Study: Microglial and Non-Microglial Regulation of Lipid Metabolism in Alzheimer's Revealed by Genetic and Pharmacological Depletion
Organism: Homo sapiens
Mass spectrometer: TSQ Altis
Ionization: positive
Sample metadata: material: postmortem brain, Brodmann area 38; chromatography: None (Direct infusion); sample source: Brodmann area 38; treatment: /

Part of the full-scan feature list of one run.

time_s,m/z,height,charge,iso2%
45,564.0,3.2e5,-,-
45,529.3,3.2e5,-,-
45,950.1,3.0e5,-,-
45,994.8,2.6e5,-,-
45,552.6,2.6e5,-,-
45,904.2,2.5e5,-,-
46,830.6,3.7e5,-,-
46,853.0,3.6e5,-,-
46,902.5,3.4e5,-,-
46,996.3,3.4e5,-,-
46,964.8,3.3e5,-,-
46,910.5,3.0e5,-,-
46,535.4,2.8e5,-,-
46,965.3,2.7e5,-,-
46,919.7,2.7e5,-,-
46,921.1,2.6e5,-,-
46,555.5,2.5e5,-,-
47,533.1,4.0e5,-,-
47,568.3,3.9e5,-,-
47,858.6,3.6e5,-,-
47,890.3,3.3e5,-,-
47,550.5,2.9e5,-,-
47,972.9,2.9e5,-,-
48,839.7,4.4e5,-,-
48,580.1,4.1e5,-,-
48,920.6,3.8e5,-,-
48,584.1,3.4e5,-,-
48,941.8,2.9e5,-,-
48,882.2,2.9e5,-,-
48,982.4,2.6e5,-,-
48,516.2,2.5e5,-,-
49,943.6,4.3e5,-,-
49,897.4,3.9e5,-,-
50,590.8,4.3e5,-,-
50,609.9,4.1e5,-,-
50,867.3,3.3e5,-,-
51,927.9,4.1e5,-,-
51,841.0,4.0e5,-,-
51,871.7,3.7e5,-,-
51,852.2,3.5e5,-,-
51,561.6,3.3e5,-,-
51,993.3,3.3e5,1,-
51,861.4,3.3e5,-,-
51,541.3,3.0e5,-,-
51,998.8,2.5e5,-,-
52,586.2,4.2e5,-,-
52,643.7,4.0e5,-,-
52,881.4,3.4e5,-,-
52,874.4,3.2e5,-,-
52,876.3,3.0e5,-,-
52,811.2,2.7e5,-,-
52,983.3,2.7e5,-,-
53,647.0,3.8e5,-,-
53,903.7,3.3e5,-,-
53,898.1,3.3e5,-,-
53,911.0,2.8e5,-,-
53,938.4,2.5e5,-,-
54,553.3,4.2e5,-,-
54,519.1,4.1e5,1,-
54,877.6,4.0e5,-,-
54,637.8,4.0e5,-,-
54,535.1,3.9e5,-,-
54,623.9,3.5e5,-,-
54,588.7,3.4e5,-,-
54,934.8,3.2e5,1,-
54,968.8,3.0e5,-,-
54,560.7,2.8e5,-,-
54,503.2,2.7e5,-,-
55,697.1,4.2e5,-,-
55,572.7,3.9e5,-,-
55,559.1,3.6e5,-,-
55,571.4,3.5e5,-,-
55,884.9,3.4e5,-,-
55,545.8,3.2e5,-,-
55,548.5,3.2e5,-,-
55,936.7,2.9e5,-,-
55,920.8,2.7e5,-,-
55,979.9,2.7e5,-,-
56,628.0,3.8e5,-,-
56,837.7,3.6e5,-,-
56,901.8,3.6e5,-,-
56,549.0,3.2e5,-,-
56,974.5,3.2e5,-,-
56,855.3,3.2e5,-,-
56,958.7,3.2e5,-,-
56,891.4,3.1e5,-,-
56,531.2,2.9e5,-,-
56,933.0,2.8e5,-,-
56,554.2,2.6e5,-,-
57,809.3,4.4e5,-,-
57,585.8,3.8e5,-,-
57,510.2,3.7e5,-,-
57,864.6,3.6e5,-,-
57,964.6,3.6e5,-,-
57,590.1,3.5e5,-,-
57,530.0,3.1e5,-,-
57,913.2,2.9e5,-,-
57,906.9,2.8e5,1,-
58,544.3,4.4e5,-,-
58,761.0,4.1e5,-,-
58,628.3,3.8e5,-,-
58,959.4,3.7e5,-,-
58,885.9,3.2e5,-,-
58,880.1,3.2e5,-,-
58,920.0,3.1e5,-,-
58,926.1,2.8e5,-,-
59,712.9,3.9e5,-,-
59,650.7,3.9e5,-,-
59,980.6,3.2e5,-,-
59,859.7,3.2e5,-,-
59,982.6,3.1e5,-,-
59,866.4,2.9e5,-,-
59,516.3,2.5e5,-,-
59,515.2,2.2e5,-,-
60,687.9,4.1e5,-,-
60,639.5,4.0e5,-,-
60,869.7,3.8e5,-,-
60,696.7,3.7e5,-,-
60,844.8,3.3e5,-,-
60,988.9,3.2e5,-,-
60,866.8,3.0e5,-,-
60,970.4,2.9e5,-,-
301,854.4,3.6e5,-,-
301,973.8,3.1e5,-,-
301,963.7,3.1e5,-,-
302,707.3,4.0e5,-,-
302,608.7,3.9e5,-,-
302,892.6,3.2e5,-,-
302,971.0,3.0e5,-,-
302,888.0,2.6e5,-,-
302,919.7,2.3e5,-,-
303,896.6,4.1e5,-,-
303,864.9,4.0e5,-,-
303,927.4,3.9e5,-,-
303,995.1,2.8e5,-,-
304,835.3,4.0e5,-,-
304,986.1,3.2e5,-,-
305,953.6,4.3e5,-,-
305,721.8,4.3e5,-,-
305,857.6,3.9e5,-,-
305,880.6,3.7e5,1,-
305,909.7,3.6e5,-,-
305,860.3,3.5e5,-,-
305,886.7,3.3e5,-,-
305,729.7,3.2e5,-,-
305,868.2,3.2e5,-,-
305,882.5,3.1e5,-,-
305,843.7,2.9e5,-,-
305,919.1,2.9e5,-,-
305,879.1,2.8e5,-,-
305,988.0,2.8e5,-,-
305,863.9,2.8e5,-,-
305,963.2,3.4e5,-,-
305,942.3,3.3e5,1,-
305,983.7,3.1e5,-,-
305,894.2,2.2e5,-,-
305,875.1,2.1e5,-,-
306,997.9,3.2e5,-,-
306,981.0,2.7e5,-,-
307,922.4,4.3e5,-,-
307,837.1,4.2e5,-,-
307,751.2,4.2e5,-,-
307,890.3,4.1e5,-,-
307,615.8,4.1e5,-,-
307,828.0,3.9e5,-,-
307,949.6,3.6e5,-,-
307,908.7,3.4e5,-,-
307,849.4,3.3e5,-,-
307,991.8,3.0e5,-,-
308,726.3,4.4e5,-,-
308,941.1,4.4e5,-,-
308,619.6,4.1e5,-,-
308,858.8,4.0e5,-,-
308,838.2,3.6e5,-,-
308,874.7,3.3e5,-,-
308,877.1,3.0e5,-,-
308,990.8,2.8e5,-,-
308,968.0,2.6e5,-,-
308,975.5,2.3e5,-,-
309,884.5,4.1e5,-,-
309,639.8,3.9e5,-,-
309,966.3,3.7e5,-,-
309,952.6,3.3e5,-,-
309,856.2,3.1e5,-,-
309,901.5,3.8e5,-,-
309,997.5,3.6e5,-,-
309,896.1,3.4e5,-,-
309,881.2,3.3e5,1,-
309,933.5,3.1e5,-,-
309,950.7,2.7e5,-,-
309,992.7,2.5e5,-,-
310,603.8,4.4e5,-,-
310,992.3,3.0e5,-,-
310,955.0,2.9e5,-,-
311,624.4,3.9e5,-,-
311,863.0,3.7e5,-,-
311,644.0,3.5e5,-,-
311,897.1,3.5e5,-,-
311,858.3,3.4e5,-,-
311,899.5,3.3e5,-,-
311,968.5,2.5e5,-,-
312,845.9,4.0e5,-,-
312,955.7,3.5e5,-,-
312,919.2,2.0e5,-,-
313,744.1,4.1e5,-,-
313,972.9,3.7e5,-,-
313,954.0,3.6e5,-,-
313,952.9,3.5e5,-,-
313,997.2,3.0e5,-,-
313,951.3,2.2e5,-,-
313,984.6,3.6e5,-,-
313,893.1,3.1e5,-,-
313,936.1,3.0e5,-,-
314,623.4,3.1e5,-,-
314,878.7,3.0e5,-,-
314,843.9,2.9e5,-,-
315,871.5,4.0e5,-,-
315,866.2,3.8e5,-,-
315,886.5,3.7e5,-,-
315,703.0,3.5e5,-,-
315,987.1,3.4e5,-,-
315,875.1,2.8e5,-,-
316,773.9,4.3e5,-,-
316,662.9,4.2e5,-,-
316,836.9,4.1e5,-,-
316,884.8,3.9e5,-,-
316,867.2,3.5e5,-,-
317,944.5,4.3e5,-,-
317,912.7,3.4e5,-,-
317,994.1,3.1e5,-,-
317,925.7,3.0e5,-,-
317,856.4,2.9e5,-,-
317,998.1,2.9e5,-,-
317,864.3,4.0e5,-,-
317,861.2,4.0e5,-,-
317,921.7,3.8e5,1,-
317,878.3,3.5e5,-,-
317,643.8,3.3e5,-,-
317,995.4,3.1e5,-,-
317,981.4,3.1e5,-,-
317,920.3,2.9e5,-,-
317,936.8,2.8e5,-,-
318,649.7,4.1e5,-,-
318,981.9,3.2e5,-,-
318,942.1,3.2e5,-,-
318,956.2,3.2e5,-,-
319,953.4,4.2e5,-,-
319,839.6,3.9e5,-,-
319,941.6,3.4e5,-,-
319,888.3,3.3e5,-,-
320,843.6,3.7e5,-,-
320,908.3,3.6e5,-,-
320,863.9,3.6e5,-,-
320,927.5,3.3e5,-,-
320,958.3,3.1e5,-,-
320,985.2,2.9e5,-,-
320,990.2,2.8e5,-,-
320,996.0,2.7e5,-,-
320,976.8,2.7e5,-,-
320,968.1,2.3e5,-,-
321,746.0,4.4e5,-,-
321,702.0,4.0e5,-,-
321,876.2,3.6e5,-,-
321,985.7,3.5e5,-,-
321,902.4,3.4e5,-,-
321,991.0,3.1e5,-,-
321,907.6,3.0e5,-,-
321,882.4,2.9e5,-,-
321,999.5,2.4e5,-,-
321,851.4,4.3e5,-,-
321,895.9,3.5e5,-,-
321,866.0,3.3e5,-,-
321,950.4,2.9e5,-,-
322,916.6,4.1e5,-,-
322,855.8,3.3e5,-,-
322,927.1,3.1e5,-,-
322,963.1,2.9e5,-,-
322,982.8,2.4e5,-,-
323,965.8,3.6e5,-,-
323,957.2,3.4e5,-,-
323,891.1,3.1e5,-,-
323,968.5,3.0e5,-,-
323,877.3,2.9e5,-,-
324,978.9,4.2e5,-,-
324,848.0,4.2e5,-,-
324,868.4,4.1e5,1,-
324,628.4,3.5e5,-,-
324,881.3,3.1e5,-,-
324,895.1,3.0e5,-,-
324,990.6,2.9e5,-,-
325,808.3,4.3e5,-,-
325,874.3,4.1e5,-,-
325,825.1,3.4e5,-,-
325,956.5,3.4e5,-,-
325,998.7,3.3e5,-,-
325,828.8,4.1e5,-,-
325,912.2,3.4e5,-,-
325,974.7,3.3e5,-,-
325,843.2,3.2e5,-,-
325,967.3,3.2e5,-,-
325,811.0,2.9e5,-,-
325,939.6,2.8e5,-,-
325,988.4,2.1e5,-,-
326,672.9,4.4e5,-,-
326,932.9,4.1e5,-,-
326,986.4,3.9e5,-,-
326,940.5,3.9e5,-,-
326,976.6,2.8e5,-,-
327,964.6,3.6e5,-,-
327,900.5,3.5e5,-,-
327,937.3,3.2e5,-,-
327,950.9,3.1e5,-,-
327,968.9,2.8e5,-,-
328,602.2,4.1e5,-,-
329,905.9,4.0e5,-,-
329,943.8,3.7e5,-,-
329,938.8,2.8e5,-,-
329,746.0,4.2e5,-,-
329,832.2,3.9e5,-,-
329,866.7,3.3e5,-,-
329,995.9,3.1e5,-,-
329,937.9,2.7e5,-,-
330,727.7,4.1e5,-,-
330,822.0,3.9e5,-,-
330,858.3,3.8e5,-,-
330,933.6,3.7e5,-,-
330,980.9,3.4e5,-,-
330,991.6,3.0e5,-,-
330,883.2,3.0e5,-,-
330,951.3,2.9e5,-,-
331,623.6,4.0e5,-,-
331,855.3,3.6e5,-,-
331,960.8,3.5e5,-,-
331,988.7,3.0e5,-,-
331,939.9,2.1e5,-,-
332,914.7,4.4e5,-,-
332,884.0,4.3e5,-,-
332,852.5,4.0e5,-,-
332,850.6,3.9e5,-,-
332,935.7,3.6e5,-,-
332,872.6,3.4e5,-,-
332,881.9,3.0e5,-,-
332,922.8,2.3e5,-,-
333,896.3,3.8e5,-,-
333,838.3,3.6e5,-,-
333,871.1,3.6e5,-,-
333,894.6,3.0e5,-,-
333,889.0,3.0e5,-,-
333,998.0,3.0e5,-,-
333,904.6,3.4e5,-,-
333,898.1,3.3e5,-,-
333,854.1,3.1e5,-,-
333,963.6,3.1e5,-,-
333,970.1,2.9e5,-,-
333,957.6,2.7e5,-,-
334,690.1,4.0e5,-,-
334,725.9,3.8e5,-,-
334,892.1,3.5e5,-,-
334,955.5,3.3e5,-,-
335,868.7,3.9e5,1,-
335,604.1,3.9e5,-,-
335,979.4,3.6e5,-,-
335,826.7,3.3e5,-,-
335,974.1,3.2e5,-,-
336,897.1,3.9e5,-,-
336,975.0,3.2e5,-,-
336,646.0,3.2e5,-,-
336,919.8,3.1e5,-,-
336,961.3,2.7e5,-,-
336,866.3,2.6e5,-,-
337,984.1,3.8e5,-,-
337,901.5,3.3e5,-,-
337,939.5,3.0e5,-,-
337,934.1,3.0e5,-,-
337,968.1,3.0e5,-,-
337,921.4,3.7e5,-,-
337,964.0,3.4e5,-,-
337,973.3,3.0e5,-,-
337,925.4,2.6e5,-,-
338,878.3,3.9e5,-,-
338,981.5,3.9e5,-,-
338,913.0,3.3e5,-,-
338,917.2,2.7e5,-,-
338,969.4,2.7e5,-,-
339,836.0,4.1e5,-,-
339,844.9,4.1e5,-,-
339,923.4,3.3e5,-,-
340,890.2,4.2e5,-,-
340,959.3,3.7e5,-,-
340,621.7,3.3e5,-,-
340,889.4,3.0e5,-,-
341,667.5,3.2e5,-,-
341,994.1,3.0e5,-,-
341,850.4,3.5e5,-,-
341,856.3,3.3e5,-,-
341,865.8,2.5e5,-,-
342,918.3,3.2e5,-,-
342,952.3,1.9e5,-,-
343,879.5,4.2e5,-,-
343,986.3,3.4e5,-,-
